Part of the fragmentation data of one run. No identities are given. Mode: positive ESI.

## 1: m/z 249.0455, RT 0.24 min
82.998 : 18; 101.009 : 39; 113.009 : 24; 119.019 : 41; 129.003 : 100; 130.005 : 14; 131.002 : 11; 131.018 : 20
143.019 : 65; 147.014 : 58; 149.012 : 10; 155.019 : 39; 161.030 : 23; 173.030 : 18

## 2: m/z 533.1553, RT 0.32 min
127.038 : 12; 145.050 : 15; 182.033 : 22; 191.038 : 81; 200.044 : 100; 209.049 : 22; 219.018 : 15; 249.030 : 13
261.028 : 23; 272.066 : 33; 279.039 : 31; 281.070 : 84; 362.096 : 18; 441.094 : 13

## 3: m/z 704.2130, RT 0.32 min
127.038 : 2; 145.050 : 4; 163.060 : 3; 185.041 : 7; 191.039 : 4; 200.044 : 6; 203.053 : 11; 209.050 : 3
272.065 : 6; 281.070 : 22; 362.096 : 18; 365.106 : 100; 366.109 : 9

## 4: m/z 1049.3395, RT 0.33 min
281.071 : 6; 362.097 : 32; 363.099 : 3; 365.106 : 100; 366.109 : 14; 367.111 : 3; 533.155 : 8; 533.655 : 4

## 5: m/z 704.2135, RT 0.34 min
145.050 : 3; 163.060 : 2; 185.043 : 7; 191.039 : 3; 200.044 : 7; 203.052 : 9; 272.064 : 4; 281.071 : 16
362.097 : 14; 365.106 : 100; 366.110 : 9

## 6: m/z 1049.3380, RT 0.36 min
281.070 : 3; 362.097 : 11; 363.094 : 3; 365.106 : 100; 366.108 : 15; 367.111 : 4; 443.130 : 4; 527.160 : 4

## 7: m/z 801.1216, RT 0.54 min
163.076 : 11; 180.102 : 100; 181.106 : 16; 622.028 : 5

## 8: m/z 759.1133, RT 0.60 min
121.064 : 26; 122.068 : 5; 138.090 : 13; 140.067 : 4; 365.107 : 3; 540.005 : 4; 622.029 : 100; 623.031 : 15

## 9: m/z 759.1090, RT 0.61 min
121.065 : 48; 122.068 : 9; 138.091 : 25; 139.095 : 6; 140.068 : 13; 365.098 : 4; 540.008 : 8; 622.029 : 100
623.031 : 23

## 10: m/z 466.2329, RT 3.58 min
112.111 : 4; 151.077 : 8; 155.117 : 5; 194.081 : 10; 293.084 : 7; 320.097 : 5; 321.076 : 100; 322.080 : 18
377.150 : 4; 378.131 : 66; 379.138 : 19; 449.208 : 11; 450.210 : 5; 466.230 : 40

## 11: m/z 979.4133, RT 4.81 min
173.095 : 6; 199.107 : 5; 203.017 : 16; 360.026 : 6; 361.037 : 100; 362.043 : 18; 641.369 : 20; 642.380 : 8
977.403 : 16; 979.414 : 57

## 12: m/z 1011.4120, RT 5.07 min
295.034 : 12; 377.033 : 10; 383.019 : 12; 673.366 : 28; 674.367 : 11; 675.367 : 8; 691.377 : 77; 692.379 : 37
733.382 : 8; 749.380 : 100; 750.381 : 49; 751.376 : 11; 1009.393 : 8; 1011.406 : 33

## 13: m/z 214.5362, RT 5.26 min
84.960 : 43; 139.055 : 25; 166.039 : 29; 168.058 : 31; 182.034 : 36; 194.035 : 100

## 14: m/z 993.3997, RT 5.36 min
335.027 : 10; 374.988 : 14; 392.999 : 71; 394.000 : 11; 411.009 : 100; 412.012 : 16; 439.355 : 11; 537.040 : 11
555.051 : 29; 657.367 : 11; 675.379 : 18; 733.382 : 18; 791.387 : 13; 993.402 : 38

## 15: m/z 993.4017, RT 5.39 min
361.039 : 38; 392.998 : 48; 395.013 : 60; 411.009 : 100; 413.024 : 52; 439.357 : 42; 555.051 : 29; 641.402 : 30
657.369 : 52; 675.376 : 56; 733.383 : 68; 734.383 : 34; 875.408 : 36; 979.450 : 44

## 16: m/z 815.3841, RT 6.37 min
109.100 : 4; 189.163 : 4; 191.179 : 4; 199.021 : 6; 201.000 : 10; 205.199 : 4; 359.025 : 35; 361.040 : 28
362.034 : 5; 377.035 : 66; 378.037 : 8; 379.043 : 5; 813.376 : 9; 815.388 : 100

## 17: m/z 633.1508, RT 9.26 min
223.062 : 3; 225.063 : 3; 285.009 : 3; 300.070 : 3; 355.073 : 3; 357.068 : 7; 358.069 : 3; 359.040 : 3
373.102 : 2; 633.149 : 100

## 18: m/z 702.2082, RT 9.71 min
149.046 : 13; 223.064 : 24; 225.048 : 16; 266.999 : 12; 285.010 : 26; 297.085 : 14; 299.062 : 38; 341.015 : 14
355.071 : 100; 356.069 : 28; 357.065 : 25; 359.028 : 27; 371.101 : 30; 429.090 : 22

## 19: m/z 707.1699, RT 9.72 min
139.977 : 2; 207.032 : 1; 223.064 : 3; 224.068 : 1; 285.010 : 2; 299.069 : 2; 300.075 : 2; 355.069 : 2
356.073 : 3; 357.070 : 3; 358.072 : 2; 359.058 : 1; 373.099 : 1; 707.170 : 100

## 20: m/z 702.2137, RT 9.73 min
147.065 : 10; 184.890 : 10; 223.065 : 44; 281.050 : 20; 285.014 : 27; 299.065 : 29; 341.014 : 22; 355.071 : 100
356.072 : 25; 357.069 : 17; 359.026 : 44; 371.102 : 40; 429.087 : 11; 431.087 : 14

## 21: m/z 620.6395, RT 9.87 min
289.943 : 4; 291.940 : 4; 331.955 : 12; 351.962 : 8; 393.972 : 25; 413.978 : 13; 415.972 : 14; 455.987 : 18
457.983 : 8; 475.992 : 21; 477.988 : 43; 540.007 : 100; 541.012 : 11; 558.015 : 26

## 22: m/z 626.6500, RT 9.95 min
184.888 : 5; 190.904 : 6; 246.924 : 3; 291.941 : 4; 393.972 : 4; 477.993 : 3; 478.995 : 7; 541.007 : 11
542.010 : 8; 559.015 : 5; 622.035 : 9; 623.034 : 100; 624.032 : 66; 625.036 : 8

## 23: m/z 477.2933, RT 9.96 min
147.116 : 11; 153.001 : 6; 177.008 : 6; 251.050 : 14; 253.043 : 100; 254.046 : 19; 307.106 : 8; 309.105 : 75
310.111 : 17; 327.118 : 9; 364.176 : 5; 365.167 : 38; 366.169 : 12; 461.261 : 5

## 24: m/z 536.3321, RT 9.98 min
253.044 : 60; 254.044 : 6; 271.053 : 6; 281.298 : 14; 282.280 : 100; 283.284 : 18; 299.307 : 19; 309.106 : 98
310.107 : 15; 365.169 : 81; 366.173 : 17; 383.178 : 9; 421.236 : 10; 499.276 : 15

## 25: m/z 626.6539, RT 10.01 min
190.900 : 10; 332.951 : 4; 394.969 : 5; 416.977 : 5; 475.996 : 4; 477.997 : 4; 478.992 : 4; 540.004 : 7
541.009 : 17; 542.008 : 6; 559.027 : 8; 623.032 : 100; 624.035 : 77; 625.032 : 10

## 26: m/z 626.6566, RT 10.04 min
190.903 : 8; 287.947 : 3; 476.997 : 5; 477.990 : 4; 478.992 : 4; 540.005 : 4; 541.010 : 18; 542.005 : 5
559.023 : 3; 560.029 : 4; 622.030 : 3; 623.031 : 100; 624.034 : 55; 625.040 : 4

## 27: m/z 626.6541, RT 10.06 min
190.900 : 14; 393.979 : 6; 394.971 : 9; 414.980 : 6; 477.993 : 11; 478.996 : 5; 541.009 : 21; 542.008 : 11
559.023 : 9; 622.029 : 5; 623.030 : 100; 623.980 : 5; 624.036 : 94; 625.038 : 14

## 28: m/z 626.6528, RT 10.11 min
190.904 : 8; 331.958 : 4; 394.977 : 5; 477.001 : 4; 478.001 : 4; 478.987 : 6; 479.989 : 4; 540.010 : 5
541.010 : 15; 542.011 : 4; 559.019 : 6; 623.031 : 100; 624.033 : 69; 625.038 : 9

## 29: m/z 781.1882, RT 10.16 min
283.050 : 3; 285.003 : 3; 299.058 : 6; 300.063 : 3; 301.063 : 4; 355.071 : 9; 356.069 : 11; 357.070 : 7
358.069 : 3; 359.032 : 3; 360.034 : 3; 361.027 : 4; 431.089 : 3; 781.190 : 100

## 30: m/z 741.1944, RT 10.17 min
149.045 : 35; 167.056 : 36; 221.085 : 23; 225.044 : 22; 239.096 : 32; 281.051 : 61; 299.063 : 100; 300.063 : 37
341.019 : 40; 344.980 : 18; 355.071 : 26; 359.028 : 66; 360.030 : 19; 415.039 : 40

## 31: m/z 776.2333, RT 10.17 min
223.064 : 32; 281.050 : 18; 285.011 : 18; 297.085 : 13; 299.062 : 47; 341.019 : 15; 355.070 : 100; 356.068 : 33
357.070 : 16; 359.031 : 28; 360.029 : 16; 371.101 : 31; 429.089 : 33; 430.086 : 13

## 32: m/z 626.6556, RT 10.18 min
125.993 : 3; 190.902 : 12; 331.956 : 7; 475.997 : 3; 477.991 : 6; 478.988 : 10; 540.013 : 4; 541.011 : 14
542.010 : 7; 559.010 : 3; 622.039 : 6; 623.031 : 100; 624.033 : 63; 625.038 : 11

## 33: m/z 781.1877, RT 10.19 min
223.064 : 4; 287.010 : 3; 301.066 : 2; 343.020 : 2; 355.070 : 7; 356.070 : 4; 357.070 : 4; 358.070 : 3
359.024 : 4; 361.025 : 4; 371.099 : 5; 429.094 : 2; 431.084 : 4; 781.186 : 100

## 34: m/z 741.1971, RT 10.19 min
149.046 : 48; 167.055 : 35; 221.084 : 31; 225.042 : 20; 239.095 : 24; 281.052 : 68; 299.063 : 100; 300.062 : 34
301.058 : 18; 341.016 : 23; 355.071 : 31; 359.030 : 45; 360.027 : 19; 415.037 : 36

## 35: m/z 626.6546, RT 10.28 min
190.900 : 11; 289.944 : 6; 393.975 : 4; 456.991 : 5; 477.987 : 4; 478.994 : 9; 540.003 : 8; 541.008 : 17
542.012 : 6; 559.018 : 6; 622.029 : 5; 623.034 : 100; 624.034 : 82; 625.029 : 8

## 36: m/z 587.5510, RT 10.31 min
558.013 : 9; 587.546 : 100

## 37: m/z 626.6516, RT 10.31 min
190.902 : 11; 331.955 : 5; 457.991 : 4; 476.996 : 5; 477.994 : 5; 478.989 : 6; 540.005 : 4; 541.010 : 18
542.015 : 9; 559.021 : 5; 622.026 : 4; 623.032 : 100; 624.033 : 71; 625.035 : 10

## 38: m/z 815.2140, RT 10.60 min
149.045 : 23; 167.056 : 17; 221.083 : 33; 225.044 : 16; 239.095 : 42; 281.051 : 22; 285.011 : 17; 299.063 : 45
341.018 : 14; 355.069 : 100; 356.071 : 37; 357.066 : 27; 359.030 : 27; 415.037 : 17

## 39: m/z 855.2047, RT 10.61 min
190.904 : 14; 223.065 : 8; 299.062 : 14; 355.070 : 41; 356.072 : 36; 357.068 : 26; 358.071 : 12; 359.030 : 19
360.029 : 11; 361.024 : 12; 371.104 : 24; 430.091 : 10; 431.084 : 9; 855.205 : 100

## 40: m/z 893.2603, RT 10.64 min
149.046 : 10; 223.066 : 18; 225.041 : 11; 239.096 : 12; 281.052 : 20; 285.013 : 13; 299.064 : 22; 341.017 : 18
355.071 : 100; 356.071 : 36; 357.068 : 13; 359.024 : 22; 371.102 : 27; 429.090 : 27

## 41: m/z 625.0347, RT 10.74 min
393.971 : 3; 455.987 : 2; 475.994 : 2; 477.990 : 4; 540.006 : 10; 558.018 : 4; 622.029 : 100; 623.032 : 18

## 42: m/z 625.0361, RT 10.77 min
393.971 : 3; 455.989 : 3; 475.996 : 3; 477.990 : 5; 540.007 : 12; 558.017 : 4; 622.029 : 100; 623.031 : 17

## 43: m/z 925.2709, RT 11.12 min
223.063 : 21; 281.051 : 16; 285.009 : 20; 299.060 : 31; 355.070 : 70; 356.072 : 30; 357.067 : 28; 359.029 : 24
371.101 : 37; 372.099 : 14; 429.089 : 28; 445.115 : 18; 922.006 : 100; 923.016 : 21

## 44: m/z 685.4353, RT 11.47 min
187.074 : 1; 685.436 : 100

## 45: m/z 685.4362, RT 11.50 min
685.437 : 100

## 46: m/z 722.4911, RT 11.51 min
439.209 : 3; 495.269 : 20; 496.273 : 8; 551.328 : 24; 552.329 : 7; 607.394 : 17; 608.396 : 10; 663.453 : 19
664.454 : 8; 665.464 : 2; 685.436 : 100; 686.436 : 29

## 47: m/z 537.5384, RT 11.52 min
281.296 : 12; 282.279 : 100; 283.282 : 20; 299.307 : 20; 300.310 : 7; 318.791 : 13; 336.797 : 4; 381.800 : 12
408.796 : 4; 426.800 : 4; 453.789 : 6; 471.794 : 6; 489.803 : 4; 537.531 : 4

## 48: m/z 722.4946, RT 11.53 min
440.208 : 2; 495.267 : 16; 496.270 : 7; 551.329 : 26; 552.334 : 6; 607.392 : 16; 608.393 : 8; 663.453 : 12
664.453 : 4; 685.438 : 100; 686.440 : 34

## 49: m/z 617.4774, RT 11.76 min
291.937 : 4; 331.957 : 4; 393.969 : 7; 413.981 : 4; 415.974 : 3; 455.989 : 6; 475.994 : 8; 477.985 : 9
540.009 : 30; 558.014 : 12; 559.516 : 100; 560.523 : 36; 561.518 : 5; 615.581 : 8

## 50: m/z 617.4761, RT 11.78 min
329.963 : 3; 331.953 : 5; 393.971 : 5; 413.981 : 5; 455.985 : 8; 457.985 : 3; 475.990 : 4; 477.992 : 10
540.007 : 31; 558.015 : 8; 559.518 : 100; 560.521 : 35; 561.527 : 6; 615.582 : 10

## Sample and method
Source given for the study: Acinonyx jubatus
Mass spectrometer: maXis
Study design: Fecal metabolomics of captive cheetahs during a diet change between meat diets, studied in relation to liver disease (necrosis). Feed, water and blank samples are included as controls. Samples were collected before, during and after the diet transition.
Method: C18 positive ESI maXis
Material: Solka-floc / Beet Pulp 50:50 ratio
Project: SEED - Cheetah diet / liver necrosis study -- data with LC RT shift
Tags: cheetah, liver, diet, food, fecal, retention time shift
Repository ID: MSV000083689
